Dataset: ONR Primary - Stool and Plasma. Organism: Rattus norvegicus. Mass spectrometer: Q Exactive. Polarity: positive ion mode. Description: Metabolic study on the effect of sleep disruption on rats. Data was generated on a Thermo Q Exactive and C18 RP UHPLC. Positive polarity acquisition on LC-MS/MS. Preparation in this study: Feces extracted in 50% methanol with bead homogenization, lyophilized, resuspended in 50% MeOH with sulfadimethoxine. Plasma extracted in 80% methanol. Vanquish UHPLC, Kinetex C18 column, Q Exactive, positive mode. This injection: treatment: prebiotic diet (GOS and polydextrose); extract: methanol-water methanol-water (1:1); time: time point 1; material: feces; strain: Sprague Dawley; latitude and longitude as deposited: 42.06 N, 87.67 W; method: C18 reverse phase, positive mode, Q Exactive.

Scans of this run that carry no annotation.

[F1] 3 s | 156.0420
[72.9378, 417]
[73.9382, 34]
[74.0971, 143]
[77.9232, 19]
[90.9480, 158]
[90.9707, 18]
[92.9487, 22]
[96.9687, 23]
[108.9585, 43]
[113.9639, 539]
[114.9648, 33]
[115.9639, 56]
[130.0631, 126]
[131.9743, 375]
[132.9588, 28]
[132.9758, 23]
[156.0420, 999]

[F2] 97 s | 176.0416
[56.9655, 476]
[60.0565, 273]
[70.0659, 278]
[84.0815, 340]
[89.9736, 284]
[111.0637, 332]
[125.0030, 614]
[142.0199, 999]
[146.0605, 355]
[146.9612, 308]
[153.0257, 533]
[154.0419, 265]
[166.8493, 289]
[169.1742, 274]

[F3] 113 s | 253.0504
[70.0656, 108]
[84.0813, 252]
[86.0970, 106]
[137.0711, 90]
[148.1121, 160]
[211.1438, 111]
[253.0504, 999]

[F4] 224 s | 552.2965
[70.0658, 144]
[72.0812, 67]
[84.0812, 143]
[86.0970, 151]
[110.0713, 61]
[129.1012, 72]
[140.0682, 135]
[146.9234, 56]
[463.3549, 63]
[520.7725, 58]
[552.2951, 999]

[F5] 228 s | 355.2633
[67.0551, 63]
[70.0658, 73]
[78.9112, 59]
[81.0703, 110]
[86.0969, 123]
[93.0701, 86]
[95.0860, 81]
[100.0760, 64]
[107.0855, 110]
[110.0708, 76]
[119.0856, 75]
[121.0538, 54]
[121.1019, 82]
[131.0855, 81]
[133.1014, 56]
[137.0964, 71]
[145.1015, 105]
[147.1175, 92]
[159.1164, 143]
[161.1330, 82]
[167.8140, 69]
[172.9179, 66]
[199.1481, 148]
[249.0925, 66]
[289.2188, 66]
[320.6812, 64]
[344.6841, 72]
[355.2637, 999]

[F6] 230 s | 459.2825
[57.0770, 48]
[70.0658, 103]
[84.0812, 99]
[86.0970, 143]
[107.9400, 47]
[116.0716, 64]
[120.0811, 61]
[459.2836, 999]

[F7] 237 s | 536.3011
[58.8879, 56]
[72.0814, 92]
[82.0954, 67]
[86.0970, 116]
[88.8819, 60]
[116.0709, 109]
[120.0810, 75]
[492.3259, 69]
[511.4211, 82]
[536.3008, 999]

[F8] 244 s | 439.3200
[70.0444, 379]
[70.0660, 474]
[84.0813, 478]
[86.0968, 693]
[95.0860, 716]
[97.9258, 404]
[105.0700, 423]
[131.0847, 476]
[143.0852, 481]
[157.1021, 568]
[159.1167, 590]
[187.1484, 620]
[201.1644, 465]
[210.0235, 497]
[271.9340, 414]
[283.1152, 531]
[293.2118, 441]
[297.8386, 480]
[439.3144, 999]

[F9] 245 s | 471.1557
[70.0659, 56]
[84.0815, 58]
[86.0971, 40]
[116.0694, 42]
[119.0858, 40]
[121.1013, 53]
[144.1021, 102]
[145.1012, 61]
[329.7424, 42]
[341.0941, 97]
[471.1561, 999]

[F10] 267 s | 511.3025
[79.9102, 47]
[86.0969, 114]
[256.1566, 54]
[331.8124, 57]
[511.3033, 999]

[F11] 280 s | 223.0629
[52.9483, 40]
[56.9656, 72]
[58.0658, 84]
[58.9668, 46]
[65.0942, 41]
[75.9548, 54]
[81.0705, 68]
[91.0581, 79]
[93.0708, 50]
[107.0862, 55]
[119.0494, 66]
[128.0392, 44]
[167.0852, 53]
[171.8369, 47]
[207.0306, 106]
[215.1196, 129]
[223.0633, 999]

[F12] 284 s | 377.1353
[56.8958, 165]
[70.0657, 144]
[87.9314, 158]
[95.0858, 148]
[105.0865, 143]
[347.1336, 153]
[377.1370, 999]

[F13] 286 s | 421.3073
[95.0858, 99]
[107.0864, 116]
[109.1013, 87]
[119.0859, 81]
[159.1167, 125]
[163.1481, 100]
[171.1171, 125]
[185.1324, 144]
[187.1488, 100]
[421.3035, 999]

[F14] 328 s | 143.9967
[56.9656, 102]
[62.9298, 35]
[64.0280, 15]
[70.0132, 57]
[72.0814, 28]
[79.0184, 394]
[84.9603, 999]
[88.0237, 390]
[97.0083, 85]
[97.0290, 42]
[98.0602, 20]
[100.1128, 23]
[102.9705, 212]
[103.9557, 40]
[104.0085, 35]
[105.0705, 19]
[108.0605, 17]
[113.0607, 17]
[116.0025, 43]
[117.0703, 30]
[120.0240, 49]
[120.9653, 20]
[120.9809, 132]
[121.9663, 296]
[122.0194, 997]
[128.0626, 22]
[134.0129, 51]
[143.9968, 24]

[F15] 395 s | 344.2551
[162.9006, 99]
[340.1533, 98]
[344.2602, 999]

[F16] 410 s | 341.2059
[93.0700, 65]
[109.1018, 92]
[149.1333, 57]
[161.1322, 106]
[162.1360, 69]
[194.0498, 61]
[322.2620, 102]
[323.2733, 144]
[341.2065, 999]

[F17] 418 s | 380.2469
[56.9654, 34]
[61.0155, 26]
[80.9483, 80]
[127.8539, 29]
[308.9755, 39]
[321.2100, 323]
[339.2204, 999]
[340.2233, 77]
[356.1980, 37]
[357.2313, 579]
[358.2357, 45]
[358.4232, 34]
[362.2350, 56]
[375.2433, 69]
[380.2485, 144]

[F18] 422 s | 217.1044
[80.9484, 181]
[81.0704, 48]
[90.9774, 101]
[95.0861, 49]
[105.0707, 57]
[109.1015, 78]
[119.0846, 78]
[121.1011, 83]
[147.1168, 65]
[161.1320, 83]
[217.1042, 999]

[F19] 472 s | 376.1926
[62.0115, 16]
[74.9781, 17]
[123.0443, 76]
[167.0031, 19]
[237.0558, 36]
[255.0680, 40]
[283.1147, 23]
[331.1348, 38]
[333.1505, 180]
[334.1667, 60]
[335.1664, 999]
[336.1690, 102]
[351.1599, 27]
[353.1764, 59]
[376.1930, 45]

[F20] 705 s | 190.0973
[61.0204, 39]
[107.0608, 282]
[108.0560, 69]
[125.0711, 70]
[148.0869, 420]
[149.0713, 103]
[149.0816, 101]
[172.0869, 320]
[173.0822, 64]
[190.0962, 999]

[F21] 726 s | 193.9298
[56.9656, 31]
[58.0659, 333]
[58.0686, 45]
[70.9425, 29]
[84.9602, 370]
[88.9531, 35]
[102.9705, 108]
[107.0494, 48]
[111.9686, 140]
[120.9811, 31]
[129.9788, 128]
[135.0440, 999]
[141.9700, 91]
[142.9780, 47]
[148.9770, 39]
[170.9136, 39]
[170.9734, 98]
[188.9243, 280]
[193.9298, 156]

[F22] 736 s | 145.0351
[62.9297, 25]
[78.9976, 12]
[84.9603, 130]
[97.0080, 85]
[102.9706, 28]
[103.9559, 12]
[104.0092, 12]
[120.9812, 16]
[121.9663, 135]
[122.0194, 999]
[140.0296, 22]
[145.0352, 45]

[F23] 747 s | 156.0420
[62.0837, 13]
[72.9378, 630]
[73.9381, 38]
[74.0971, 123]
[74.9380, 19]
[79.9834, 12]
[89.9444, 13]
[90.9481, 272]
[102.9484, 14]
[108.9585, 74]
[113.9639, 999]
[114.9649, 79]
[115.9640, 82]
[128.9510, 14]
[130.0627, 88]
[131.9743, 686]
[132.9586, 25]
[132.9768, 44]
[133.9745, 40]
[149.9848, 30]
[151.9608, 14]
[156.0420, 795]
